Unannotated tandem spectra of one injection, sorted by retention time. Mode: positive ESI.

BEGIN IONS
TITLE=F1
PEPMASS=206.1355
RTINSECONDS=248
206.1355 100
189.0956 6
188.1233 10
185.0978 9
147.0355 7
131.0653 4
123.0788 6
END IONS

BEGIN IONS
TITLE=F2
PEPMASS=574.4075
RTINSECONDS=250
574.4083 100
571.2473 25
559.3934 25
558.3995 44
557.3879 74
397.2863 37
397.2378 23
353.2209 39
296.0966 25
291.1897 21
261.1018 22
259.0575 28
207.0982 26
193.0491 30
190.0014 20
179.1112 20
159.0593 28
149.1145 21
133.0864 21
129.1037 26
115.0763 27
103.0722 50
END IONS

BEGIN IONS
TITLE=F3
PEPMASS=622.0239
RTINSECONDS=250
622.0249 100
619.4474 9
603.3981 9
583.8801 7
540.0063 15
529.3094 9
501.1859 6
455.9940 7
417.1815 7
387.1693 7
354.2500 7
353.2231 10
351.9610 10
312.1768 9
310.1860 7
246.9142 6
177.1140 15
168.1047 15
157.1021 6
147.1003 7
133.0878 11
117.0899 6
END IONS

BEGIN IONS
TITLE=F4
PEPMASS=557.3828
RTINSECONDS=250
555.4153 15
554.3434 15
554.2841 12
521.3401 15
434.3170 15
387.8388 19
385.0903 24
353.2260 100
346.2628 20
329.1072 14
321.2797 12
258.2115 12
228.1180 13
206.1367 12
205.1439 15
201.1095 13
191.1203 14
187.0953 15
161.1139 13
115.0729 12
103.0747 29
103.0378 16
END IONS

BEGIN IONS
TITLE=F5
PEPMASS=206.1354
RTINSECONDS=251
206.1371 100
188.1289 9
187.1055 8
187.0560 6
179.0428 6
171.1349 10
161.1393 12
158.9740 6
114.9689 12
76.0734 7
END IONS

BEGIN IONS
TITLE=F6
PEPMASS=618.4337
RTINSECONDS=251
618.4406 100
616.3893 10
611.6642 10
611.5459 12
602.4646 10
602.4231 15
543.7977 9
503.1532 9
385.3250 9
373.9652 12
327.1797 12
321.2130 10
309.1946 10
307.2087 11
279.2184 14
250.9051 10
245.9366 15
184.0549 10
177.1065 10
143.1032 11
133.0837 12
103.0747 15
END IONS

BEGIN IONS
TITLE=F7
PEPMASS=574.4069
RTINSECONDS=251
572.4015 43
568.3044 38
558.3353 49
557.4027 100
541.6638 40
461.2273 40
441.2681 47
410.2164 41
387.8714 44
387.2510 49
384.2614 41
319.1898 48
275.0314 41
239.1487 40
218.0928 47
177.1112 48
165.1622 69
162.1194 55
137.0595 43
133.0779 38
115.0740 42
89.0552 43
END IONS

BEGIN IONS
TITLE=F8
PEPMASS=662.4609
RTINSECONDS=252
662.4670 100
658.0257 11
645.4520 26
621.3226 9
602.8200 9
587.4140 9
531.8929 10
530.3922 9
423.3123 8
405.2371 9
369.7208 12
311.1199 10
284.1210 9
265.1560 10
213.1542 13
205.1489 9
178.1218 10
149.1166 9
148.1019 9
139.1092 9
117.0896 9
103.0733 12
END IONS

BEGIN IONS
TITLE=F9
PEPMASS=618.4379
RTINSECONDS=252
618.4387 100
616.4421 13
602.4120 11
601.4134 26
540.0189 12
532.7995 12
491.2165 12
454.1566 12
413.1573 15
391.1873 21
375.2372 15
355.6890 12
319.0914 13
285.9508 15
263.1864 24
219.2086 12
203.0849 11
182.0736 12
177.1153 12
161.1178 21
117.0800 12
89.0547 12
END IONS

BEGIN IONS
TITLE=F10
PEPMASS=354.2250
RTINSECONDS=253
354.2289 100
352.2681 43
352.2271 45
352.1845 28
337.2058 39
335.2753 16
335.2160 41
335.1730 72
322.1939 41
319.1827 34
317.2163 53
308.2325 36
301.1724 31
291.1883 35
273.1842 36
255.1884 36
237.1100 64
215.1693 44
195.1327 26
139.0743 42
131.0069 45
89.0676 40
END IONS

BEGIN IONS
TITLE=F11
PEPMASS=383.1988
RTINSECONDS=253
383.2031 100
381.1910 8
370.2318 6
367.2393 4
367.2088 5
349.2031 7
330.2162 5
321.2004 6
320.1864 7
303.1921 6
293.2135 5
278.1845 5
261.2080 6
250.1424 5
244.0800 4
221.1775 5
192.1107 4
191.1100 11
177.1079 5
153.0849 4
141.0653 5
109.0634 5
END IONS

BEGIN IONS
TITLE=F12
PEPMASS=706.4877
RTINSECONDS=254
706.4889 100
704.3707 13
690.4680 12
681.4689 12
530.4088 11
373.1990 11
284.2164 10
255.2146 10
246.9955 10
245.0710 10
243.1339 12
207.1623 9
196.1126 11
185.1015 10
179.1232 10
161.1156 13
147.0976 10
133.0848 22
131.0676 12
103.0739 18
102.0610 12
90.0637 12
END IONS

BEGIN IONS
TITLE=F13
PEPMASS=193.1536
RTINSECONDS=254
191.0984 20
136.1188 22
135.1104 18
123.0865 21
120.0492 12
119.0484 100
108.1074 17
107.0825 36
105.9341 11
93.0689 16
END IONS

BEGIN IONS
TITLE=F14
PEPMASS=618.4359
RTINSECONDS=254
618.4448 100
616.4286 20
616.3728 18
603.4052 18
601.4329 37
598.4049 17
581.1991 18
577.5135 17
540.0386 20
540.0085 23
427.1635 21
419.6626 21
399.1749 17
399.1533 21
277.1651 17
249.1841 19
249.1631 19
192.1300 18
177.1212 25
161.0945 20
87.0648 20
87.0422 19
END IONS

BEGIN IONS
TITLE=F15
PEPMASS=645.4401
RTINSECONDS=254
642.3682 47
642.3092 40
615.3077 35
609.8905 50
609.2707 38
590.3412 46
529.3427 45
491.2640 40
441.1496 42
414.3041 36
393.0633 42
371.1793 48
351.2355 49
326.2113 53
303.1602 40
249.1603 43
219.1558 54
205.1438 100
177.1062 54
164.1139 50
161.1133 40
133.0887 73
END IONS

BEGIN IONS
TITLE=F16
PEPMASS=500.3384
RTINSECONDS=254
484.2864 38
449.2291 28
437.2979 28
405.7048 30
398.2343 30
387.1841 28
318.1790 27
294.7082 50
280.1538 37
233.1347 43
228.1266 31
188.1447 37
175.0925 36
166.0881 27
163.0689 32
149.1024 29
145.0299 36
144.0778 35
139.0484 31
133.0841 100
101.0600 27
89.0601 55
END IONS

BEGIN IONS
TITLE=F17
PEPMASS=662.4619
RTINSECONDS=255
662.4590 100
660.8669 26
660.4469 22
645.4417 40
596.8011 21
526.3092 20
522.3049 26
456.0583 19
444.1304 18
381.1913 19
323.1332 18
310.1945 17
298.1368 22
219.1570 17
193.0453 20
177.1052 21
174.1037 22
161.0595 25
123.0753 18
103.0745 24
101.0594 19
89.0575 43
END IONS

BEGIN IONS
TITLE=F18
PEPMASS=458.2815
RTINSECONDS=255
455.3223 27
425.2573 33
395.2363 26
387.2395 24
375.2041 23
371.2244 100
356.1467 22
350.7042 24
339.2109 23
335.1795 33
327.2047 23
311.2203 26
307.1978 25
283.1747 47
269.1042 27
241.1325 26
239.1473 25
229.1189 33
228.1158 45
221.1308 29
177.1083 29
133.0839 57
END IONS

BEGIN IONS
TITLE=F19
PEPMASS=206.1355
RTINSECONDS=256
206.1362 100
187.0795 12
149.0894 4
149.0254 6
132.1022 10
END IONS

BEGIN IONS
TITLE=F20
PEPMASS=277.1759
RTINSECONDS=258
277.1784 100
259.1662 1
258.1809 1
232.2030 1
232.1749 2
231.1728 15
213.1597 3
203.1785 1
173.1327 2
167.1060 2
157.0996 1
139.1122 2
135.1140 1
123.0793 5
121.0984 3
121.0611 1
109.0624 3
END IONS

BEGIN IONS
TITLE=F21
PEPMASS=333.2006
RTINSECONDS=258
333.2018 100
331.1910 26
317.2106 44
315.1998 66
298.1818 22
289.2202 35
287.2067 38
273.1578 22
269.1892 74
253.1600 24
242.2046 23
234.1178 23
215.1401 23
213.1265 24
199.1065 27
197.1334 25
187.1147 33
178.1275 27
175.1208 33
155.0685 22
109.0966 31
83.0855 28
END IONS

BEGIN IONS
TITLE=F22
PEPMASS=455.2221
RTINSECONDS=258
455.2242 100
453.2922 20
407.1702 21
406.2532 30
394.1459 19
361.2123 20
359.8642 27
351.1491 29
349.2583 22
334.2734 22
283.1860 24
268.1308 29
241.1164 28
239.1379 22
235.1541 29
211.0904 31
203.0968 25
192.1246 19
161.0218 26
133.0854 94
117.0854 26
103.0713 19
END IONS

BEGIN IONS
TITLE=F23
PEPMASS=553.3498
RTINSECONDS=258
429.1153 21
415.6785 12
385.0847 18
354.0123 12
345.1740 13
327.2522 11
318.1956 12
318.1524 11
314.8639 16
278.1770 20
277.1790 100
275.1550 16
250.1191 11
221.1362 12
219.1259 13
195.1230 13
193.0464 26
184.0705 37
183.0343 14
177.1077 34
144.0757 13
133.0824 43
END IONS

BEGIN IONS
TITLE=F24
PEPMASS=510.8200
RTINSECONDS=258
509.2737 45
494.3106 41
489.1100 42
482.2736 39
458.2967 48
449.3323 31
441.0481 40
371.2334 51
351.1468 45
349.1844 32
327.1986 47
304.1593 34
297.1764 37
284.1774 62
239.1402 57
224.0812 48
220.1183 48
167.1056 41
147.0633 31
133.0841 100
131.0863 41
89.0613 41
END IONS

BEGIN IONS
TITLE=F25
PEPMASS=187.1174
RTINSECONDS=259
187.1188 100
181.9502 5
168.1723 4
123.1152 6
112.0839 6
107.0843 5
97.9889 6
END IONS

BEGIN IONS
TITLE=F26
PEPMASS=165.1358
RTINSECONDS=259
165.1361 37
139.1277 8
138.1253 100
111.1146 11
96.0803 15
82.0638 8
END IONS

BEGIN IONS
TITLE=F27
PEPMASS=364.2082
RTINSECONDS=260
364.2127 100
347.1859 17
346.2033 24
334.2137 20
317.2098 23
316.2002 75
315.1946 23
276.1682 20
274.1528 23
266.1400 25
259.1704 21
255.1711 92
254.8708 23
249.1476 22
233.0944 18
203.1778 19
200.1417 22
196.1383 19
179.1064 20
165.0895 24
162.1066 35
154.0520 21
END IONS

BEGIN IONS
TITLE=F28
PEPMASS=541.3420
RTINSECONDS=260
529.8571 26
500.2227 25
450.7906 36
436.7815 25
417.8224 26
371.2356 49
371.1919 29
296.0714 33
283.1747 24
277.8022 39
244.1660 35
216.0371 24
193.0396 25
177.1249 46
164.9178 26
151.0914 30
136.1149 32
134.0886 45
133.0839 100
117.0940 24
103.0396 24
89.0567 60
END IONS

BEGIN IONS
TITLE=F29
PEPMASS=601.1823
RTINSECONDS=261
601.1878 100
599.3970 6
598.2794 6
584.2120 6
529.0843 7
468.2447 7
415.2531 13
385.0965 6
373.1493 7
350.1771 7
331.1848 6
294.2581 7
287.1717 12
249.1192 7
201.1638 7
198.1200 7
177.1146 9
133.0810 12
110.0319 7
102.0680 6
89.0565 25
87.0420 17
END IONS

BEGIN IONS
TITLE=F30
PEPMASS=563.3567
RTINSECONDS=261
561.3919 17
560.3773 20
555.3463 21
525.2996 28
514.3177 18
512.2618 18
493.2343 19
469.2650 18
415.2568 28
386.0881 17
353.2203 23
350.2118 18
327.2091 25
283.1754 19
239.1448 25
228.1195 22
177.1086 64
177.0771 18
146.0864 17
133.0843 100
117.0928 25
89.0557 47
END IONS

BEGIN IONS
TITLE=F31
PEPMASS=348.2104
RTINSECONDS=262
333.2064 12
331.1910 100
329.1808 12
327.1530 12
308.0512 15
304.1939 11
303.2118 10
295.2149 16
292.2314 21
275.1966 16
260.0861 18
256.0254 15
245.1160 16
241.1853 11
229.1208 13
224.1629 16
213.1539 23
203.0968 13
191.1016 18
167.1027 14
161.0899 15
122.0363 21
END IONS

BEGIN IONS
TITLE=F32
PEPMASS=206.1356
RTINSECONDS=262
206.1337 100
195.0117 11
188.1229 23
179.1427 19
171.1266 10
165.1402 13
138.1238 9
131.0707 17
117.0897 12
102.0518 28
END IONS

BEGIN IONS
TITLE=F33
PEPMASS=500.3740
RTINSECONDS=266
500.3763 47
498.3839 22
497.3027 25
484.3569 48
483.3569 100
483.3179 23
483.2045 21
462.0858 30
430.2144 21
353.0634 19
245.0506 26
231.1111 28
219.0618 22
213.1546 40
178.1145 21
175.1312 37
173.0880 26
132.1026 35
131.0663 27
117.0846 46
100.0821 27
89.0609 33
END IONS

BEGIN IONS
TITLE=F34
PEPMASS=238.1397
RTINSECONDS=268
238.1430 100
201.1579 7
198.2203 11
178.1197 53
148.1098 5
END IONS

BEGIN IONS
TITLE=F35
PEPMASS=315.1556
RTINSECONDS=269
299.2036 63
298.2374 24
296.1635 24
295.1791 31
275.1985 24
271.2171 34
256.2271 25
253.1952 100
243.2112 38
235.1277 30
212.1991 34
209.1142 26
197.1363 27
187.1457 24
183.1285 28
170.1291 25
169.0967 44
161.1327 56
155.0814 28
151.1086 27
149.0565 37
123.1156 56
END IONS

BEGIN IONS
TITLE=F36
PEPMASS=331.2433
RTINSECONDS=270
329.2155 58
315.1902 93
295.2263 100
287.1980 59
275.2038 51
270.2475 69
257.1803 17
255.0855 39
245.1819 29
241.1898 39
209.1378 38
201.1653 34
185.1141 43
169.8460 9
167.1116 59
153.0884 47
113.0882 71
109.0979 51
107.0885 47
78.1138 29
END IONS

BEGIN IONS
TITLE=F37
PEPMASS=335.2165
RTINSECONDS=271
335.2181 100
319.1872 10
318.2545 9
317.2138 29
308.2318 16
307.2294 16
300.1980 9
289.2142 58
288.2120 10
287.1938 9
273.2414 10
271.2032 57
262.2173 11
261.2223 27
258.1964 15
253.1935 10
244.2183 11
243.2140 28
215.1827 11
183.1333 9
109.0913 9
98.9813 9
END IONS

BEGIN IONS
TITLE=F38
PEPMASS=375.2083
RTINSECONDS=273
373.2160 100
373.1518 47
359.2508 32
359.1789 36
358.2976 32
356.2825 40
334.2043 32
333.1968 29
302.2174 29
275.1328 43
253.1168 41
217.1569 31
213.1252 24
205.2454 32
145.0842 44
103.0691 38
END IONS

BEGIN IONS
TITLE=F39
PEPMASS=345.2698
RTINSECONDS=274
345.2731 82
329.2562 7
311.1365 9
303.2375 8
299.2622 8
270.2326 6
267.2277 5
227.2198 12
226.2152 100
220.1505 7
209.1135 9
167.1408 5
147.0751 6
121.0982 10
END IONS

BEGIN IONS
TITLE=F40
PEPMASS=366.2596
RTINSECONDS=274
366.2585 100
364.2238 25
349.2188 25
346.2177 18
333.1898 20
329.1745 22
305.1766 22
303.1954 42
281.9468 19
280.1930 19
277.1330 21
272.1728 23
260.1742 23
254.1225 23
245.1493 20
238.1847 23
223.1221 25
199.1509 24
197.1051 22
153.0930 23
135.1215 27
91.0486 23
END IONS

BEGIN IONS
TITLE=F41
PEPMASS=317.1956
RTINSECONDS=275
299.1904 74
275.1388 38
273.2172 61
272.2041 40
271.2027 100
269.1887 45
261.1478 46
255.2099 48
251.1747 34
236.1443 52
213.1609 51
211.1456 51
209.1232 36
207.0339 46
197.1395 51
189.1540 39
180.1242 47
163.1171 32
133.1035 47
117.0969 52
95.0830 45
92.0607 57
END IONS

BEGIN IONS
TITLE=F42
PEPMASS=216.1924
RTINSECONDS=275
216.1948 100
199.1641 12
199.1109 3
198.1878 4
197.1574 5
187.0660 6
155.1401 4
128.1078 3
80.9852 4
END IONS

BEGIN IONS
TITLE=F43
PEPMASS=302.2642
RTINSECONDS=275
302.2632 18
285.1826 54
284.2355 20
283.1692 13
267.2663 21
267.2331 20
266.2459 100
258.1983 21
257.1863 40
255.2496 16
255.2143 21
255.1685 23
240.1847 24
227.2199 17
217.1442 11
215.1429 30
203.1114 17
199.1467 19
160.1160 17
159.0755 24
117.0682 24
105.0682 19
END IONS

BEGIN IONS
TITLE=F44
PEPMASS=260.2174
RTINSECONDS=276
260.2191 70
245.1690 6
243.1376 7
242.2017 9
227.1059 12
225.1428 6
199.1927 14
199.1619 5
198.1847 100
195.9577 14
173.1348 12
160.1175 8
111.0981 7
106.0845 12
END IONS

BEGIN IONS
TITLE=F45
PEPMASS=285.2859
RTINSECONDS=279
285.2893 100
241.2343 15
240.2304 68
END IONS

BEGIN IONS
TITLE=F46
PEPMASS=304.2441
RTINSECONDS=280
304.2437 21
302.2194 4
269.1863 4
245.1804 6
199.1846 18
198.1825 100
171.1163 11
137.0943 5
81.0651 4
END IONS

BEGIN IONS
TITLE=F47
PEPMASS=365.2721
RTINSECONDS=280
365.2737 100
355.2079 21
351.2070 20
345.2325 21
329.2155 22
327.2263 22
321.0198 21
307.1893 21
287.2113 21
285.2042 37
285.1824 23
257.1870 34
240.2257 44
213.1770 21
202.1276 25
175.1491 26
167.1113 25
139.1092 21
135.1151 23
126.0474 19
97.0969 19
95.0842 25
END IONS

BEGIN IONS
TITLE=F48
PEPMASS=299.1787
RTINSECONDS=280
283.0486 28
280.9872 35
265.1691 32
254.9169 12
254.2637 41
252.1782 16
240.2500 33
240.2245 100
227.1711 24
225.1621 35
213.1623 37
199.1429 33
196.0916 20
193.1167 10
173.1176 30
169.1023 48
147.1176 36
120.0849 18
84.0433 41
END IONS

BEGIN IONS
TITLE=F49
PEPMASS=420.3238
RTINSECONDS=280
385.2307 57
383.2876 76
381.1206 87
377.2213 63
376.3018 52
375.2912 59
365.2702 63
359.2257 73
329.1757 57
315.1676 62
305.1620 59
303.1618 58
297.2419 54
285.2225 61
234.1283 70
233.1591 79
227.1725 63
206.1337 67
193.0796 80
146.0846 100
133.0897 56
95.0886 82
END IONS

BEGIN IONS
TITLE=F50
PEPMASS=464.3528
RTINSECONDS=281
464.3578 100
462.7526 4
445.2879 3
445.1617 4
420.3376 3
374.2356 4
351.2339 3
298.0796 5
296.1712 7
289.2701 4
288.2474 5
278.1665 4
270.2399 3
252.0629 3
250.1694 20
229.1157 6
226.2527 4
220.1483 3
209.0914 5
175.1292 4
146.0770 14
88.0391 6
END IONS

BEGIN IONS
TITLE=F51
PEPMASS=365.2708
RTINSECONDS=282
365.2743 27
363.2211 12
350.0664 7
349.2803 23
349.2488 6
349.2051 9
348.3740 5
348.2713 42
329.1668 6
319.1964 8
308.2693 6
262.2129 5
257.1903 8
229.1922 4
203.1755 5
199.1868 15
198.1833 100
197.0773 5
167.1051 19
121.0986 8
105.0365 6
END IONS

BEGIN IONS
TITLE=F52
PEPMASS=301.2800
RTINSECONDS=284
301.2834 89
241.2321 18
240.2304 100
END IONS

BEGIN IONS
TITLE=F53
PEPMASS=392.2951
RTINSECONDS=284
392.2995 38
199.1889 18
198.1838 100
END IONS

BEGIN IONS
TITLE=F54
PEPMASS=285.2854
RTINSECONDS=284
285.2882 88
241.2325 8
241.1956 5
240.2305 100
240.2016 7
227.1005 12
194.0127 6
180.1865 5
177.1436 7
159.0779 6
END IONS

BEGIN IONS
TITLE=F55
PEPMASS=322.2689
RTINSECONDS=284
306.2156 32
305.2079 100
303.1935 24
300.0601 38
288.2043 28
282.1034 25
277.2136 29
277.1595 38
273.1989 41
257.1937 32
256.2104 35
228.1003 40
192.9885 24
177.0586 38
171.1031 41
158.0134 36
157.1054 25
151.0781 26
147.1221 48
137.0957 28
121.0963 23
91.0493 41
END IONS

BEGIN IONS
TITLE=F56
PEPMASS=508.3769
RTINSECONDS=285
506.3259 100
505.3073 78
505.2531 75
499.2818 57
491.2663 53
472.2564 58
424.1653 77
400.2309 67
371.1494 52
371.0940 62
367.1944 63
291.0836 66
254.2092 98
226.2510 69
213.1225 51
206.0541 77
191.1210 54
175.0946 60
154.0593 74
147.1029 90
146.0812 92
97.0628 74
END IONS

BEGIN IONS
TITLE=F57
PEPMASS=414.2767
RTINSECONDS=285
414.2805 100
412.3020 4
397.2490 3
373.7205 3
371.1764 2
331.2024 4
310.2753 3
305.2039 3
288.1605 3
273.1406 2
261.1145 4
257.0747 2
234.1919 3
225.9741 2
220.0817 3
203.1395 3
187.1412 3
154.1634 4
153.1335 3
113.9628 3
89.0573 4
82.9427 3
END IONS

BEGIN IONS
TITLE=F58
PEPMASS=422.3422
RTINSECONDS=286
422.3465 100
420.4479 1
420.3242 3
416.3016 1
404.3309 1
374.3318 3
331.3076 3
330.2958 16
287.2769 3
286.2713 11
271.2484 1
270.2355 1
256.2258 2
254.1610 2
226.2547 2
212.2470 1
180.9932 1
176.1252 3
134.1039 2
112.0686 2
101.0608 1
99.0405 2
END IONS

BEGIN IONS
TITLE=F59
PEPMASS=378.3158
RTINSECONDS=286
378.3152 100
376.1724 5
344.1875 7
342.2258 6
338.1051 6
330.3027 5
323.2311 6
317.1744 5
299.1118 6
286.2746 4
281.1824 5
258.2250 8
257.1440 7
256.2515 9
243.2508 7
242.2463 20
239.1095 6
211.0816 6
205.0809 5
138.0951 7
131.9753 6
87.0409 7
END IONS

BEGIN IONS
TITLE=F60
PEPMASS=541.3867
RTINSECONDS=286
541.3881 50
509.9887 26
503.2374 21
442.4833 43
349.2030 23
348.1720 20
329.1706 24
292.2115 26
291.2090 24
281.0920 22
233.1746 37
193.0623 27
190.1506 27
177.0520 47
176.1463 27
175.1329 64
175.1028 22
143.1078 31
137.0202 24
133.0845 100
117.0888 86
88.0386 24
END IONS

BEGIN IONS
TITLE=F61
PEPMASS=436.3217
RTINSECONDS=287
436.3217 100
434.3321 17
417.2293 12
391.2690 12
349.6980 14
327.2336 15
323.2154 17
305.2206 14
283.1894 16
271.1479 17
268.1548 14
260.0855 13
253.0558 18
199.1942 12
198.1825 74
183.1135 13
177.1229 17
139.0471 23
134.0908 23
133.0836 15
125.0929 13
121.0407 12
END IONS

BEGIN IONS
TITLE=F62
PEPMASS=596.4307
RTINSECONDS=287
596.4362 100
594.3799 28
535.2259 35
479.3134 22
437.2524 38
435.2422 22
407.2303 22
359.1582 23
358.9534 26
345.2102 83
265.1661 22
256.1112 22
242.1441 23
232.1541 21
206.7731 29
180.1369 33
175.0904 22
149.0211 24
121.0439 27
101.0547 24
89.0571 70
87.0427 22
END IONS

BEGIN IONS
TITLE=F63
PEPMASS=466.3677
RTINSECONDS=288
466.3716 100
464.3896 3
448.3675 1
448.3561 1
374.3251 8
330.2968 6
317.2922 2
298.1928 1
286.2708 10
270.2550 1
255.2197 1
255.0857 1
245.1871 1
241.1631 1
226.2513 3
221.1538 1
220.1554 2
210.2208 2
177.1234 1
129.0501 1
123.0393 1
101.0559 1
END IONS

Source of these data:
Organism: Homo sapiens
Instrument: maXis
Preparation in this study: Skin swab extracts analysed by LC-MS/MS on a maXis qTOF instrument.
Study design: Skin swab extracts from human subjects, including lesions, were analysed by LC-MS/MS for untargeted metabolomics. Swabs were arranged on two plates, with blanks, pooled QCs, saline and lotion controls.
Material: skin swab extract
Study: skin swabs
